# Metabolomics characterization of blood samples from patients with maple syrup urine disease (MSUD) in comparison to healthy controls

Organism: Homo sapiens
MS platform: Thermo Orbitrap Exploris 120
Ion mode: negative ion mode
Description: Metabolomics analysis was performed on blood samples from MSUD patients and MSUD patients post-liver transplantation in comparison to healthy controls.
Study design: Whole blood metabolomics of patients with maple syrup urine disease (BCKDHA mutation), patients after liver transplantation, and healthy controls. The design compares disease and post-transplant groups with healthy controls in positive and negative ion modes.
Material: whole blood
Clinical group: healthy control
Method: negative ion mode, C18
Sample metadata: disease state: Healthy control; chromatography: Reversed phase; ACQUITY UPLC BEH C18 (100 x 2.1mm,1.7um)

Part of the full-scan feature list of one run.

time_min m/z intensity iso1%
1.50 234.984 4.5e4 -
1.50 141.017 7.0e5 -
1.50 117.929 2.9e5 -
1.50 176.950 1.6e5 6
1.51 220.960 4.0e5 -
1.51 235.966 5.4e4 -
1.51 160.931 4.9e4 -
1.51 142.925 2.9e5 -
1.52 207.942 8.9e4 -
1.52 356.907 9.8e4 -
1.53 164.072 4.0e5 -
1.53 89.024 3.2e5 -
1.53 162.934 2.1e5 -
1.53 129.056 9.1e4 -
1.53 222.956 1.7e5 -
1.54 80.917 8.2e5 -
1.54 176.970 1.7e5 -
1.54 163.953 8.1e4 -
1.54 100.934 7.2e5 -
1.54 355.909 8.7e4 -
1.55 217.003 5.0e5 7
1.55 236.977 4.4e5 -
1.55 178.966 7.9e4 -
1.55 124.040 4.6e4 -
1.55 78.919 7.8e5 -
1.55 117.929 2.5e5 -
1.55 160.939 1.8e5 -
1.55 412.933 1.0e5 -
1.55 99.926 5.5e4 -
1.56 142.925 4.4e5 -
1.56 202.987 1.8e5 -
1.56 397.920 8.4e4 -
1.56 160.931 7.2e4 -
1.56 173.987 7.0e4 -
1.56 235.967 5.2e4 -
1.56 149.034 4.3e4 -
1.57 117.929 2.4e5 -
1.57 188.986 2.3e5 -
1.57 137.036 8.9e4 -
1.57 398.917 6.4e4 -
1.57 267.074 1.8e5 -
1.57 165.075 9.2e4 -
1.58 141.017 8.0e5 -
1.58 203.946 6.2e5 -
1.58 142.925 4.8e5 -
1.58 129.056 2.7e5 -
1.58 138.056 1.6e5 -
1.58 373.209 8.4e4 28
1.58 235.967 5.7e4 -
1.58 162.934 2.9e5 -
1.59 101.934 1.5e5 -
1.59 89.024 3.7e5 -
1.59 165.075 3.1e5 -
1.59 160.939 2.0e5 -
1.59 147.045 1.4e5 -
1.60 120.032 4.5e5 -
1.60 162.934 3.1e5 -
1.60 190.054 2.3e5 8
1.60 131.944 1.5e5 -
1.60 241.976 6.8e4 -
1.60 124.040 4.5e4 -
1.60 203.946 6.8e5 -
1.60 162.931 2.0e5 -
1.60 141.929 1.4e5 -
1.60 165.042 8.7e4 -
1.60 160.932 8.4e4 -
1.60 131.071 6.6e4 -
1.60 172.991 2.5e5 -
1.60 187.098 2.4e5 7
1.60 143.916 7.4e4 -
1.60 207.078 5.8e4 -
1.60 190.051 5.2e4 -
1.61 80.917 7.9e5 -
1.61 188.002 2.0e5 -
1.61 516.993 5.2e4 52
1.61 147.045 4.4e5 8
1.61 89.024 4.2e5 -
1.61 238.913 3.2e5 -
1.61 341.031 3.0e5 17
1.61 340.034 1.8e5 -
1.61 617.737 1.3e5 46
1.61 327.016 1.2e5 -
1.61 246.075 1.1e5 -
1.61 185.082 7.8e4 -
1.61 342.029 7.7e4 -
1.61 446.089 7.4e4 -
1.61 195.066 6.6e4 -
1.61 445.092 6.6e4 -
1.61 326.018 6.2e4 -
1.62 160.938 2.9e5 -
1.62 235.979 1.4e5 -
1.62 99.926 8.3e4 -
1.62 80.917 7.8e5 -
1.62 208.062 3.7e5 10
1.62 162.934 3.3e5 -
1.62 204.981 1.9e5 -
1.62 459.050 1.6e5 31
1.62 237.916 9.1e4 -
1.62 160.044 6.1e4 -
1.62 423.152 5.8e4 -
1.62 215.092 5.7e4 -
1.62 186.114 5.5e4 -
1.63 211.084 2.1e5 13
1.63 201.113 1.1e5 -
1.63 199.007 1.1e5 -
1.63 940.766 6.5e4 89
1.63 245.139 5.4e4 -
1.63 241.119 4.6e4 -
1.63 277.976 3.1e5 -
1.63 182.046 1.2e5 -
1.63 160.932 8.8e4 -
1.63 239.913 6.0e4 -
1.63 151.040 4.4e4 -
1.64 105.017 2.5e5 -
1.64 101.934 2.4e5 6
1.64 93.021 2.4e5 -
1.64 233.012 8.5e4 -
1.64 134.061 7.2e4 -
1.64 213.113 6.4e4 -
1.64 381.066 4.8e4 -
1.64 201.859 7.6e4 -
1.64 375.166 4.8e4 -
1.64 160.942 4.7e4 -
1.64 164.035 4.7e4 -
1.64 159.943 4.4e4 -
1.64 160.038 2.3e5 -
1.64 363.029 2.2e5 14
1.64 391.151 1.8e5 18
1.64 228.981 1.3e5 -
1.64 306.016 7.0e4 -
1.64 199.098 6.3e4 -
1.64 606.188 5.4e4 39
1.64 211.059 4.9e4 -
1.65 80.917 8.1e5 -
1.65 101.934 3.0e5 5
1.65 166.994 2.0e5 -
1.65 183.103 1.9e5 -
1.65 380.042 1.7e5 15
1.65 379.045 1.3e5 -
1.65 165.056 1.1e5 -
1.65 285.086 9.5e4 -
1.65 210.077 8.9e4 -
1.65 366.027 6.6e4 -
1.65 204.080 6.6e4 -
1.65 167.035 6.1e4 -
1.65 227.140 5.8e4 -
1.65 217.066 5.1e4 -
1.65 273.134 4.9e4 -
1.65 344.183 4.6e4 -
1.65 78.919 7.8e5 -
1.65 89.024 4.7e5 -
1.65 229.156 1.9e5 12
1.65 109.029 5.0e4 -
1.65 217.108 4.7e4 -
1.66 105.017 3.7e5 -
1.66 186.056 3.1e5 -
1.66 151.040 1.4e5 -
1.66 596.785 5.4e4 57
1.66 180.055 4.6e4 -
1.66 171.103 2.7e5 -
1.66 204.067 1.6e5 -
1.66 225.113 6.7e4 -
1.67 120.032 4.7e5 -
1.67 215.129 3.0e5 14
1.67 104.021 2.1e5 -
1.67 162.020 1.1e5 -
1.67 160.931 1.1e5 -
1.67 261.134 9.7e4 -
1.67 137.024 8.7e4 -
1.67 389.136 5.9e4 -
1.67 174.056 5.8e4 -
1.67 217.003 1.3e5 -
1.67 173.991 7.7e4 -
1.67 93.035 7.3e4 -
1.68 186.056 7.9e5 13
1.68 238.072 3.0e5 14
1.68 245.130 1.9e5 13
1.68 166.051 1.7e5 -
1.68 142.066 1.0e5 -
1.68 118.927 6.2e4 -
1.68 413.241 4.8e4 -
1.68 257.969 4.5e4 -
1.68 227.129 1.4e5 -
1.68 287.150 5.8e4 -
1.68 444.054 4.9e4 -
1.69 218.997 1.4e5 -
1.69 246.075 1.0e5 29
1.69 311.928 7.9e4 -
1.69 402.007 6.9e4 -
1.69 261.124 4.4e4 -
1.69 202.950 1.0e5 -
1.69 201.952 6.7e4 -
1.69 229.943 6.6e4 -
1.69 225.161 5.9e4 -
1.69 141.929 2.0e5 -
1.69 218.031 1.1e5 -
1.69 198.864 1.0e5 -
1.69 145.087 9.2e4 -
1.69 248.973 7.3e4 -
1.69 271.166 5.2e4 -
